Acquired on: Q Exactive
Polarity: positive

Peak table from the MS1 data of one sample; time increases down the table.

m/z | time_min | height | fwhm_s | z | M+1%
120.101 | 6.10 | 4.5e4 | 13 | - | -
260.135 | 6.10 | 4.2e4 | 7 | - | -
513.145 | 6.13 | 1.3e5 | 39 | - | -
213.087 | 6.13 | 1.2e5 | 37 | - | -
497.128 | 6.13 | 7.6e4 | 48 | - | -
175.090 | 6.13 | 5.9e4 | 72 | - | -
398.129 | 6.13 | 3.8e4 | 12 | - | -
203.095 | 6.15 | 2.5e5 | 16 | - | -
590.173 | 6.15 | 2.4e5 | 43 | - | -
321.140 | 6.15 | 2.1e5 | 16 | - | -
649.210 | 6.15 | 1.4e5 | 24 | - | -
438.123 | 6.15 | 1.4e5 | 37 | - | -
102.052 | 6.15 | 1.2e5 | 27 | - | -
102.082 | 6.15 | 8.4e4 | 22 | - | -
275.074 | 6.15 | 8.0e4 | 21 | - | -
139.080 | 6.15 | 7.4e4 | 36 | - | -
158.101 | 6.15 | 7.0e4 | 30 | - | -
327.103 | 6.15 | 6.5e4 | 66 | - | -
138.054 | 6.15 | 6.4e4 | 22 | - | -
75.055 | 6.15 | 6.2e4 | 98 | - | -
120.100 | 6.15 | 6.2e4 | 31 | - | -
708.234 | 6.15 | 5.9e4 | 27 | - | -
279.093 | 6.15 | 4.7e4 | 69 | - | -
310.076 | 6.15 | 4.3e4 | 22 | - | -
558.147 | 6.18 | 2.9e5 | 46 | - | -
204.087 | 6.18 | 2.6e5 | 135 | - | -
102.059 | 6.18 | 1.5e5 | 21 | - | -
120.070 | 6.18 | 1.2e5 | 33 | - | -
703.573 | 6.18 | 5.6e4 | 18 | - | -
498.126 | 6.20 | 3.0e5 | 66 | 1 | 22
540.137 | 6.20 | 1.2e5 | 43 | - | -
250.051 | 6.20 | 4.6e4 | 9 | - | -
221.092 | 6.20 | 3.9e4 | 12 | - | -
484.146 | 6.22 | 2.3e5 | 46 | 1 | 20
709.230 | 6.22 | 2.0e5 | 31 | - | -
331.153 | 6.22 | 1.5e5 | 34 | - | -
531.168 | 6.22 | 7.7e4 | 27 | - | -
394.145 | 6.22 | 7.5e4 | 39 | - | -
115.123 | 6.22 | 7.2e4 | 60 | - | -
231.124 | 6.22 | 5.7e4 | 39 | - | -
138.055 | 6.22 | 5.6e4 | 26 | - | -
469.148 | 6.22 | 5.2e4 | 30 | - | -
214.082 | 6.22 | 4.0e4 | 9 | - | -
412.108 | 6.25 | 2.4e5 | 52 | - | -
311.108 | 6.25 | 9.1e4 | 42 | - | -
341.155 | 6.25 | 9.1e4 | 15 | - | -
557.150 | 6.25 | 6.5e4 | 34 | - | -
286.103 | 6.25 | 5.0e4 | 21 | - | -
215.139 | 6.25 | 4.9e4 | 75 | - | -
186.124 | 6.25 | 4.9e4 | 57 | - | -
231.143 | 6.25 | 4.3e4 | 13 | - | -
612.155 | 6.27 | 1.1e5 | 40 | - | -
337.104 | 6.27 | 4.2e4 | 22 | - | -
296.131 | 6.27 | 3.6e4 | 8 | - | -
102.058 | 6.30 | 2.1e5 | 30 | - | -
102.059 | 6.30 | 1.2e5 | 11 | - | -
129.077 | 6.30 | 5.3e4 | 36 | - | -
164.067 | 6.30 | 4.5e4 | 24 | - | -
474.090 | 6.30 | 4.4e4 | 39 | - | -
352.134 | 6.30 | 3.6e4 | 12 | - | -
158.045 | 6.30 | 3.6e4 | 15 | - | -
591.177 | 6.32 | 5.0e4 | 11 | - | -
589.176 | 6.32 | 4.4e4 | 12 | - | -
497.144 | 6.32 | 3.6e4 | 11 | - | -
587.221 | 6.35 | 1.3e5 | 29 | - | -
394.097 | 6.35 | 6.7e4 | 67 | - | -
305.134 | 6.35 | 5.7e4 | 30 | - | -
326.108 | 6.35 | 4.9e4 | 24 | - | -
297.069 | 6.35 | 4.8e4 | 44 | - | -
255.008 | 6.35 | 4.2e4 | 11 | - | -
319.065 | 6.37 | 8.0e4 | 38 | - | -
494.100 | 6.37 | 6.5e4 | 36 | - | -
483.149 | 6.37 | 5.9e4 | 37 | - | -
128.071 | 6.37 | 5.3e4 | 30 | - | -
386.074 | 6.37 | 4.5e4 | 29 | - | -
569.211 | 6.37 | 4.0e4 | 11 | - | -
147.077 | 6.37 | 3.7e4 | 32 | - | -
428.084 | 6.40 | 8.0e4 | 9 | - | -
302.134 | 6.40 | 4.7e4 | 14 | - | -
376.087 | 6.40 | 4.2e4 | 26 | - | -
214.099 | 6.40 | 4.2e4 | 27 | - | -
167.045 | 6.40 | 4.0e4 | 33 | - | -
424.089 | 6.40 | 3.6e4 | 17 | - | -
249.108 | 6.43 | 2.3e5 | 15 | - | -
165.087 | 6.43 | 1.4e5 | 6 | - | -
161.092 | 6.43 | 1.2e5 | 39 | - | -
113.107 | 6.43 | 8.8e4 | 27 | - | -
247.042 | 6.43 | 3.6e4 | 35 | - | -
90.091 | 6.45 | 1.2e5 | 32 | - | -
434.092 | 6.45 | 1.1e5 | 30 | - | -
152.057 | 6.45 | 8.7e4 | 17 | - | -
383.118 | 6.45 | 5.3e4 | 32 | - | -
409.052 | 6.45 | 4.3e4 | 15 | - | -
162.113 | 6.45 | 4.2e4 | 11 | - | -
118.123 | 6.45 | 4.1e4 | 15 | - | -
221.121 | 6.48 | 4.1e4 | 20 | - | -
481.195 | 6.50 | 7.8e4 | 27 | - | -
206.048 | 6.50 | 6.8e4 | 41 | - | -
423.141 | 6.50 | 6.4e4 | 26 | - | -
146.045 | 6.53 | 3.1e5 | 18 | - | -
172.106 | 6.53 | 8.1e4 | 18 | - | -
198.160 | 6.53 | 4.7e4 | 14 | - | -
180.050 | 6.55 | 9.9e4 | 17 | - | -
214.032 | 6.55 | 9.5e4 | 36 | - | -
173.165 | 6.55 | 4.9e4 | 14 | - | -
229.155 | 6.55 | 4.7e4 | 38 | - | -
187.108 | 6.55 | 3.9e4 | 42 | - | -
128.034 | 6.58 | 6.5e4 | 21 | - | -
245.095 | 6.58 | 4.6e4 | 27 | - | -
202.082 | 6.60 | 3.9e5 | 18 | - | -
134.081 | 6.60 | 7.1e4 | 26 | - | -
430.125 | 6.60 | 4.6e4 | 30 | - | -
328.120 | 6.63 | 9.4e4 | 14 | - | -
128.101 | 6.63 | 6.7e4 | 12 | - | -
198.124 | 6.63 | 5.1e4 | 17 | - | -
203.139 | 6.65 | 3.4e5 | 18 | 1 | 10
245.027 | 6.65 | 1.6e5 | 29 | - | -
176.139 | 6.65 | 1.5e5 | 99 | - | -
423.031 | 6.65 | 1.3e5 | 53 | - | -
347.108 | 6.65 | 1.2e5 | 29 | - | -
311.167 | 6.65 | 9.6e4 | 18 | - | -
348.161 | 6.65 | 8.1e4 | 12 | - | -
150.076 | 6.65 | 7.3e4 | 23 | - | -
157.170 | 6.65 | 6.1e4 | 54 | - | -
240.071 | 6.65 | 5.4e4 | 41 | - | -
201.051 | 6.65 | 5.3e4 | 23 | - | -
267.061 | 6.65 | 4.0e4 | 23 | - | -
190.035 | 6.65 | 3.9e4 | 35 | - | -
126.066 | 6.65 | 3.5e4 | 38 | - | -
125.035 | 6.68 | 2.0e5 | 17 | - | -
232.043 | 6.68 | 1.6e5 | 45 | - | -
400.053 | 6.68 | 1.2e5 | 54 | - | -
291.130 | 6.68 | 8.5e4 | 18 | - | -
230.027 | 6.68 | 7.4e4 | 39 | - | -
329.095 | 6.68 | 7.0e4 | 30 | - | -
311.037 | 6.68 | 5.8e4 | 24 | - | -
322.106 | 6.68 | 5.2e4 | 12 | - | -
367.085 | 6.68 | 5.2e4 | 11 | - | -
213.048 | 6.68 | 3.9e4 | 18 | - | -
401.049 | 6.70 | 4.3e5 | 65 | - | -
211.012 | 6.70 | 1.3e5 | 17 | - | -
276.119 | 6.70 | 1.1e5 | 18 | - | -
261.000 | 6.70 | 4.2e4 | 23 | - | -
246.108 | 6.70 | 4.2e4 | 27 | - | -
267.008 | 6.73 | 3.6e5 | 32 | - | -
190.082 | 6.73 | 2.8e5 | 18 | - | -
236.064 | 6.73 | 1.3e5 | 15 | - | -
163.071 | 6.73 | 1.1e5 | 20 | - | -
283.053 | 6.75 | 7.9e4 | 45 | - | -
511.028 | 6.75 | 7.2e4 | 18 | - | -
166.061 | 6.75 | 4.6e4 | 15 | - | -
195.024 | 6.75 | 3.9e4 | 27 | - | -
256.093 | 6.75 | 3.6e4 | 33 | - | -
162.998 | 6.78 | 9.5e4 | 42 | - | -
402.053 | 6.78 | 6.5e4 | 50 | - | -
417.023 | 6.78 | 6.4e4 | 56 | - | -
218.114 | 6.78 | 4.6e4 | 21 | - | -
296.148 | 6.80 | 1.5e5 | 14 | - | -
290.134 | 6.80 | 1.3e5 | 14 | - | -
349.104 | 6.80 | 1.2e5 | 21 | - | -
339.151 | 6.80 | 1.1e5 | 21 | - | -
471.032 | 6.80 | 8.6e4 | 20 | - | -
282.982 | 6.80 | 6.6e4 | 30 | - | -
454.061 | 6.80 | 6.0e4 | 33 | - | -
263.104 | 6.80 | 4.4e4 | 17 | - | -
428.139 | 6.80 | 4.3e4 | 23 | - | -
120.031 | 6.80 | 3.6e4 | 24 | - | -
439.005 | 6.80 | 3.5e4 | 12 | - | -
466.119 | 6.83 | 1.9e5 | 51 | 1 | 21
120.062 | 6.83 | 7.9e4 | 15 | - | -
534.187 | 6.83 | 6.2e4 | 15 | - | -
348.109 | 6.83 | 4.7e4 | 14 | - | -
510.162 | 6.83 | 4.2e4 | 12 | - | -
435.080 | 6.83 | 4.2e4 | 24 | - | -
448.053 | 6.83 | 4.1e4 | 15 | - | -
649.209 | 6.83 | 3.9e4 | 11 | - | -
337.104 | 6.83 | 3.8e4 | 26 | - | -
119.090 | 6.85 | 2.0e5 | 86 | - | -
293.098 | 6.85 | 1.9e5 | 15 | - | -
194.118 | 6.85 | 1.6e5 | 84 | - | -
103.039 | 6.85 | 1.4e5 | 18 | - | -
281.098 | 6.85 | 6.9e4 | 32 | - | -
393.161 | 6.85 | 5.0e4 | 15 | - | -
470.152 | 6.85 | 3.5e4 | 12 | - | -
72.081 | 6.88 | 2.9e5 | 23 | - | -
123.097 | 6.88 | 1.4e5 | 24 | - | -
120.061 | 6.88 | 8.0e4 | 21 | - | -
196.022 | 6.88 | 5.4e4 | 26 | - | -
250.051 | 6.88 | 5.3e4 | 44 | - | -
288.203 | 6.90 | 5.9e4 | 26 | - | -
224.039 | 6.90 | 5.4e4 | 15 | - | -
70.065 | 6.93 | 3.8e5 | 6 | - | -
244.079 | 6.93 | 1.4e5 | 18 | - | -
528.174 | 6.93 | 5.5e4 | 14 | - | -
157.134 | 6.93 | 5.4e4 | 17 | - | -
132.095 | 6.93 | 4.4e4 | 12 | - | -
422.035 | 6.93 | 3.8e4 | 27 | - | -
527.201 | 6.95 | 2.2e5 | 33 | 1 | 24
161.165 | 6.95 | 1.4e5 | 33 | - | -
367.094 | 6.95 | 1.3e5 | 66 | - | -
179.035 | 6.95 | 7.7e4 | 12 | - | -
526.204 | 6.95 | 7.2e4 | 24 | - | -
184.145 | 6.95 | 6.0e4 | 12 | - | -
208.075 | 6.95 | 4.9e4 | 38 | - | -
496.146 | 6.95 | 4.2e4 | 17 | - | -
404.118 | 6.98 | 1.2e5 | 15 | - | -
209.003 | 6.98 | 1.1e5 | 20 | - | -
174.998 | 6.98 | 6.0e4 | 95 | - | -
295.116 | 6.98 | 5.3e4 | 19 | - | -
548.141 | 6.98 | 4.5e4 | 8 | - | -
146.165 | 7.00 | 2.0e5 | 23 | - | -
331.063 | 7.00 | 1.2e5 | 41 | - | -
166.051 | 7.00 | 1.2e5 | 36 | - | -
199.001 | 7.00 | 1.2e5 | 42 | - | -
162.009 | 7.00 | 9.9e4 | 53 | - | -
255.008 | 7.00 | 7.6e4 | 12 | - | -
413.141 | 7.00 | 5.9e4 | 12 | - | -
200.997 | 7.00 | 5.5e4 | 33 | - | -
601.334 | 7.00 | 5.3e4 | 15 | - | -
164.007 | 7.00 | 4.8e4 | 53 | - | -
129.139 | 7.00 | 4.0e4 | 30 | - | -
296.131 | 7.00 | 3.9e4 | 23 | - | -
289.103 | 7.03 | 3.0e5 | 21 | 1 | 12
226.122 | 7.03 | 3.0e5 | 18 | - | -
270.148 | 7.03 | 2.8e5 | 42 | - | -
495.174 | 7.03 | 1.8e5 | 29 | 1 | 24
509.190 | 7.03 | 1.7e5 | 15 | - | -
239.087 | 7.03 | 7.9e4 | 10 | - | -
500.066 | 7.03 | 7.0e4 | 21 | - | -
183.062 | 7.03 | 5.5e4 | 32 | - | -
334.161 | 7.03 | 5.4e4 | 13 | - | -
101.107 | 7.03 | 5.2e4 | 21 | - | -
253.129 | 7.03 | 4.7e4 | 9 | - | -
164.092 | 7.03 | 4.5e4 | 38 | - | -
198.087 | 7.03 | 4.4e4 | 17 | - | -
537.166 | 7.03 | 3.8e4 | 32 | - | -
508.194 | 7.03 | 3.8e4 | 14 | - | -
206.077 | 7.06 | 3.2e5 | 39 | - | -
181.029 | 7.06 | 2.9e5 | 38 | - | -
576.157 | 7.06 | 1.5e5 | 24 | - | -
517.037 | 7.06 | 1.5e5 | 21 | - | -
219.019 | 7.06 | 1.2e5 | 10 | - | -
461.358 | 7.06 | 1.1e5 | 129 | - | -
116.079 | 7.06 | 1.0e5 | 13 | - | -
140.002 | 7.06 | 1.0e5 | 39 | - | -
116.063 | 7.06 | 1.0e5 | 10 | - | -
555.194 | 7.06 | 1.0e5 | 12 | - | -
469.146 | 7.06 | 9.9e4 | 30 | - | -
525.161 | 7.06 | 8.3e4 | 15 | - | -
494.178 | 7.06 | 7.6e4 | 16 | - | -
160.133 | 7.06 | 6.2e4 | 21 | - | -
130.123 | 7.06 | 5.8e4 | 8 | - | -
177.088 | 7.06 | 4.7e4 | 24 | - | -
228.232 | 7.06 | 4.0e4 | 56 | - | -
526.158 | 7.08 | 3.2e5 | 18 | 1 | 25
501.063 | 7.08 | 3.0e5 | 19 | - | -
283.132 | 7.08 | 2.4e5 | 18 | - | -
508.147 | 7.08 | 2.3e5 | 16 | - | -
558.147 | 7.08 | 1.9e5 | 25 | - | -
573.205 | 7.08 | 1.7e5 | 16 | - | -
691.219 | 7.08 | 1.1e5 | 15 | - | -
158.092 | 7.08 | 1.1e5 | 15 | - | -
495.055 | 7.08 | 9.6e4 | 25 | - | -
439.108 | 7.08 | 9.6e4 | 22 | - | -
473.264 | 7.08 | 7.8e4 | 31 | - | -
172.061 | 7.08 | 7.7e4 | 28 | - | -
500.144 | 7.08 | 7.3e4 | 16 | - | -
514.159 | 7.08 | 6.9e4 | 18 | - | -
231.134 | 7.08 | 6.8e4 | 12 | - | -
532.172 | 7.08 | 6.6e4 | 16 | - | -
236.998 | 7.08 | 4.3e4 | 14 | - | -
147.092 | 7.08 | 4.2e4 | 23 | - | -
376.134 | 7.10 | 3.7e5 | 19 | 1 | 19
461.070 | 7.10 | 3.4e5 | 24 | - | -
594.145 | 7.10 | 3.1e5 | 15 | 1 | 30
117.068 | 7.10 | 2.9e5 | 21 | - | -
173.201 | 7.10 | 1.9e5 | 87 | - | -
205.118 | 7.10 | 1.8e5 | 16 | - | -
222.055 | 7.10 | 1.1e5 | 32 | - | -
121.088 | 7.10 | 9.7e4 | 18 | - | -
289.122 | 7.10 | 9.6e4 | 24 | - | -
258.108 | 7.10 | 8.9e4 | 24 | - | -
373.171 | 7.10 | 8.3e4 | 15 | - | -
333.172 | 7.10 | 8.1e4 | 19 | - | -
319.124 | 7.10 | 8.1e4 | 16 | - | -
686.228 | 7.10 | 7.8e4 | 9 | - | -
458.120 | 7.10 | 7.3e4 | 19 | - | -
493.134 | 7.10 | 6.0e4 | 12 | - | -
163.111 | 7.10 | 5.8e4 | 16 | - | -
570.183 | 7.10 | 5.8e4 | 6 | - | -
309.040 | 7.10 | 5.6e4 | 23 | - | -
721.505 | 7.10 | 5.4e4 | 21 | - | -
481.114 | 7.10 | 4.8e4 | 13 | - | -
576.135 | 7.10 | 4.5e4 | 10 | - | -
142.123 | 7.10 | 4.3e4 | 15 | - | -
434.128 | 7.10 | 4.0e4 | 12 | - | -
168.077 | 7.10 | 3.7e4 | 17 | - | -
400.125 | 7.10 | 3.5e4 | 12 | - | -
473.129 | 7.13 | 4.4e5 | 19 | - | -
327.158 | 7.13 | 3.6e5 | 21 | 1 | 17
572.163 | 7.13 | 3.5e5 | 15 | 1 | 28
687.225 | 7.13 | 3.1e5 | 10 | 1 | 30
494.131 | 7.13 | 2.7e5 | 16 | 1 | 25
157.097 | 7.13 | 2.1e5 | 27 | - | -
228.086 | 7.13 | 1.8e5 | 6 | - | -
124.024 | 7.13 | 1.7e5 | 36 | - | -
478.084 | 7.13 | 1.7e5 | 25 | - | -
465.152 | 7.13 | 1.4e5 | 15 | - | -
553.154 | 7.13 | 1.4e5 | 13 | - | -
191.103 | 7.13 | 1.4e5 | 15 | - | -
693.239 | 7.13 | 1.2e5 | 12 | - | -
437.108 | 7.13 | 1.2e5 | 18 | - | -
571.180 | 7.13 | 8.2e4 | 13 | - | -
372.070 | 7.13 | 7.7e4 | 18 | - | -
593.147 | 7.13 | 7.7e4 | 13 | - | -
507.150 | 7.13 | 6.1e4 | 12 | - | -
159.186 | 7.13 | 5.4e4 | 72 | - | -
124.089 | 7.13 | 5.4e4 | 16 | - | -
430.158 | 7.13 | 5.0e4 | 10 | - | -
437.121 | 7.13 | 4.9e4 | 9 | - | -
425.148 | 7.13 | 4.8e4 | 12 | - | -
310.113 | 7.13 | 4.2e4 | 17 | - | -
241.154 | 7.15 | 4.3e5 | 19 | 1 | 14
294.132 | 7.15 | 1.6e5 | 26 | - | -
536.142 | 7.15 | 1.5e5 | 12 | - | -
560.166 | 7.15 | 1.3e5 | 13 | - | -
426.104 | 7.15 | 1.2e5 | 16 | - | -
122.089 | 7.15 | 1.2e5 | 18 | - | -
262.075 | 7.15 | 1.2e5 | 57 | - | -
510.161 | 7.15 | 8.6e4 | 16 | - | -
242.113 | 7.15 | 8.0e4 | 22 | - | -
116.080 | 7.15 | 7.9e4 | 19 | - | -
578.176 | 7.15 | 7.1e4 | 16 | - | -
571.164 | 7.15 | 7.1e4 | 7 | - | -
177.160 | 7.15 | 6.9e4 | 28 | - | -
609.193 | 7.15 | 6.3e4 | 13 | - | -
116.084 | 7.15 | 6.1e4 | 13 | - | -
477.045 | 7.15 | 6.0e4 | 28 | - | -
524.142 | 7.15 | 4.4e4 | 16 | - | -
315.118 | 7.15 | 4.1e4 | 12 | - | -
128.071 | 7.15 | 3.9e4 | 26 | - | -
116.103 | 7.18 | 2.9e5 | 22 | - | -
389.166 | 7.18 | 9.8e4 | 25 | - | -
440.140 | 7.18 | 8.7e4 | 18 | - | -
382.148 | 7.18 | 7.9e4 | 19 | - | -
600.159 | 7.18 | 7.7e4 | 13 | - | -
473.142 | 7.18 | 7.3e4 | 15 | - | -
122.120 | 7.18 | 5.9e4 | 19 | - | -
455.132 | 7.18 | 5.3e4 | 15 | - | -
542.154 | 7.18 | 5.1e4 | 16 | - | -
310.076 | 7.18 | 3.9e4 | 54 | - | -
511.158 | 7.20 | 2.7e5 | 13 | 1 | 19
424.145 | 7.20 | 2.1e5 | 18 | - | -
304.150 | 7.20 | 1.8e5 | 16 | - | -
515.153 | 7.20 | 1.4e5 | 21 | - | -
540.137 | 7.20 | 1.2e5 | 18 | - | -
350.088 | 7.20 | 1.1e5 | 18 | - | -
422.109 | 7.20 | 8.6e4 | 21 | - | -
243.061 | 7.20 | 8.4e4 | 28 | - | -
332.078 | 7.20 | 7.4e4 | 19 | - | -
421.145 | 7.20 | 7.3e4 | 9 | - | -
522.126 | 7.20 | 6.8e4 | 18 | - | -
353.119 | 7.20 | 6.1e4 | 15 | - | -
289.146 | 7.20 | 5.6e4 | 16 | - | -
484.147 | 7.20 | 5.4e4 | 9 | - | -
214.071 | 7.20 | 4.2e4 | 12 | - | -
468.138 | 7.23 | 3.9e5 | 15 | - | -
455.119 | 7.23 | 3.7e5 | 19 | - | -
395.097 | 7.23 | 3.7e5 | 68 | - | -
245.076 | 7.23 | 2.2e5 | 24 | - | -
201.039 | 7.23 | 2.1e5 | 22 | - | -
290.111 | 7.23 | 1.3e5 | 15 | - | -
127.050 | 7.23 | 1.1e5 | 16 | - | -
358.124 | 7.23 | 9.5e4 | 24 | - | -
306.129 | 7.23 | 9.5e4 | 38 | - | -
497.143 | 7.23 | 7.7e4 | 25 | - | -
238.128 | 7.23 | 6.3e4 | 12 | - | -
495.115 | 7.23 | 6.1e4 | 13 | - | -
460.087 | 7.23 | 5.8e4 | 16 | - | -
134.061 | 7.23 | 5.2e4 | 13 | - | -
477.102 | 7.23 | 4.7e4 | 15 | - | -
499.160 | 7.23 | 4.2e4 | 6 | - | -
271.092 | 7.25 | 4.5e5 | 19 | 1 | 12
190.107 | 7.25 | 2.6e5 | 42 | - | -
130.050 | 7.25 | 2.1e5 | 22 | - | -
413.120 | 7.25 | 2.1e5 | 25 | - | -
187.108 | 7.25 | 2.0e5 | 18 | - | -
261.144 | 7.25 | 1.8e5 | 16 | - | -
414.104 | 7.25 | 1.5e5 | 31 | - | -
493.148 | 7.25 | 1.0e5 | 18 | - | -
189.039 | 7.25 | 1.0e5 | 24 | - | -
417.079 | 7.25 | 9.8e4 | 24 | - | -
360.073 | 7.25 | 9.7e4 | 28 | - | -
460.074 | 7.25 | 6.4e4 | 33 | - | -
236.057 | 7.25 | 6.3e4 | 18 | - | -
405.082 | 7.25 | 6.0e4 | 44 | - | -
310.176 | 7.25 | 5.8e4 | 22 | - | -
270.073 | 7.25 | 5.3e4 | 12 | - | -
307.077 | 7.25 | 5.1e4 | 16 | - | -
342.103 | 7.25 | 4.5e4 | 15 | - | -
